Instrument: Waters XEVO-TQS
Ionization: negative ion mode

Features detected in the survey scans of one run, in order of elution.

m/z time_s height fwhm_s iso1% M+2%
146.731 764 4.0e6 26 - -
147.115 764 3.6e6 45 - -
146.795 764 3.5e6 95 - -
146.603 764 2.7e6 92 - -
214.722 764 2.5e6 55 - -
313.310 764 2.4e6 29 - -
214.402 764 2.3e6 61 - -
119.073 764 2.2e6 24 - -
336.932 764 2.2e6 37 - -
336.996 764 1.8e6 29 - -
327.330 767 3.2e6 121 - -
58.442 767 2.7e6 74 - -
298.074 767 2.3e6 55 - -
140.457 767 2.2e6 21 - -
451.774 767 2.0e6 16 - -
341.029 769 3.2e6 29 - -
240.970 769 2.3e6 32 - -
353.000 769 1.8e6 32 - -
312.542 772 3.1e6 74 - -
340.517 772 2.6e6 129 - -
298.906 772 2.5e6 11 - -
284.694 772 2.4e6 66 - -
337.188 775 2.8e6 26 - -
205.631 775 2.3e6 32 - -
282.518 775 1.9e6 47 - -
180.087 777 2.8e6 84 - -
420.855 777 2.6e6 18 - -
327.202 777 2.3e6 40 - -
312.670 780 2.2e6 84 - -
269.202 780 2.1e6 32 - -
253.069 780 2.1e6 16 - -
341.093 783 3.3e6 66 - -
205.375 783 1.9e6 21 - -
420.919 785 2.4e6 24 - -
337.124 785 2.3e6 47 - -
364.907 788 2.4e6 18 - -
299.098 788 2.2e6 29 - -
174.837 788 1.9e6 55 - -
225.861 791 3.1e6 16 - -
340.773 791 2.6e6 32 - -
